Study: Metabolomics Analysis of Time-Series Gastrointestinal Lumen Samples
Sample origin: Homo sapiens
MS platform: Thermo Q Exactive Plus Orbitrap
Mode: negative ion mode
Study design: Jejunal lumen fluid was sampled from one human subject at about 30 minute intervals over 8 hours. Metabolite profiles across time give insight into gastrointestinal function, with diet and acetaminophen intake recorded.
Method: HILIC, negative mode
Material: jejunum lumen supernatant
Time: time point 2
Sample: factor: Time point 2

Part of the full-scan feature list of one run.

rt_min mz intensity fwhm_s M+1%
12.49 116.927 9.4e4 3 -
12.49 96.968 1.6e5 3 -
12.49 394.889 5.4e4 77 -
12.50 126.879 1.8e5 1 -
12.50 104.952 7.1e4 3 -
12.50 61.987 1.0e5 2 -
12.50 116.024 6.5e4 2 -
12.51 132.866 4.1e5 9 -
12.51 75.007 7.6e4 8 -
12.52 146.937 4.5e5 12 -
12.52 87.007 6.5e4 3 -
12.53 96.959 6.2e4 12 -
12.53 104.952 7.5e4 1 -
12.54 128.877 1.2e5 7 -
12.54 61.987 1.0e5 2 -
12.54 126.879 1.9e5 3 -
12.55 104.952 8.0e4 1 -
12.56 78.957 6.2e4 5 -
12.56 104.952 7.7e4 1 -
12.58 116.927 1.0e5 5 -
12.58 96.959 5.2e4 1 -
12.58 96.968 1.6e5 5 -
12.58 61.987 1.1e5 3 -
12.59 240.910 1.1e5 107 -
12.59 87.007 6.7e4 3 -
12.60 61.987 1.1e5 2 -
12.61 75.007 7.4e4 5 -
12.61 161.044 1.2e5 13 -
12.61 326.902 7.6e4 82 -
12.61 87.007 6.5e4 3 -
12.63 61.987 1.1e5 2 -
12.64 96.959 6.2e4 6 -
12.65 126.879 1.6e5 3 -
12.66 136.908 1.0e5 15 -
12.66 65.013 7.7e4 21 -
12.67 116.024 6.4e4 11 -
12.67 230.881 5.9e4 89 -
12.67 87.007 6.0e4 2 -
12.67 61.987 1.1e5 3 -
12.68 78.957 6.0e4 17 -
12.68 164.835 4.4e5 29 -
12.68 132.866 3.9e5 3 -
12.68 126.879 1.6e5 3 -
12.69 102.947 1.3e5 1 -
12.69 75.007 7.2e4 1 -
12.69 222.849 8.0e4 78 -
12.69 96.968 1.6e5 6 -
12.71 161.044 1.2e5 37 -
12.71 116.024 5.5e4 1 -
12.71 164.835 4.1e5 2 -
12.72 146.937 3.8e5 1 -
12.72 126.879 1.5e5 2 -
12.72 92.926 1.5e5 20 -
12.72 220.852 1.1e5 74 -
12.72 96.968 1.5e5 3 -
12.73 65.013 8.3e4 5 -
12.73 75.007 7.3e4 4 -
12.73 116.024 6.2e4 1 -
12.73 146.937 3.8e5 2 -
12.74 164.835 4.0e5 2 -
12.74 87.007 6.9e4 4 -
12.74 94.924 1.1e5 20 -
12.74 96.959 6.3e4 4 -
12.75 132.866 3.5e5 2 -
12.76 116.024 5.9e4 4 -
12.76 126.879 1.5e5 2 -
12.77 87.007 6.5e4 2 -
12.77 132.866 3.5e5 1 -
12.77 65.013 8.4e4 1 -
12.77 146.937 3.6e5 1 -
12.77 75.007 6.9e4 2 -
12.78 164.835 4.1e5 4 -
12.79 132.866 3.6e5 3 -
12.79 146.937 3.5e5 3 -
12.79 158.845 9.8e4 123 -
12.80 126.879 1.3e5 1 -
12.80 96.968 1.5e5 3 -
12.81 102.947 1.2e5 1 -
12.81 75.007 7.1e4 2 -
12.81 87.007 7.0e4 8 -
12.82 92.926 1.8e5 5 -
12.82 96.968 1.5e5 2 -
12.82 94.924 1.2e5 1 -
12.82 116.024 5.6e4 2 -
12.83 146.937 3.5e5 3 -
12.83 164.956 5.5e4 86 -
12.83 164.835 3.8e5 3 -
12.83 126.879 1.4e5 2 -
12.84 102.955 2.7e5 2 -
12.84 61.987 1.3e5 10 -
12.85 92.926 1.9e5 3 -
12.85 116.024 5.6e4 1 -
12.85 102.947 1.1e5 1 -
12.85 65.013 8.4e4 4 -
12.86 75.007 7.1e4 3 -
12.87 132.866 3.4e5 3 -
12.87 61.987 1.2e5 1 -
12.87 61.987 1.4e5 2 -
12.88 94.924 1.4e5 5 -
12.88 146.937 3.3e5 1 -
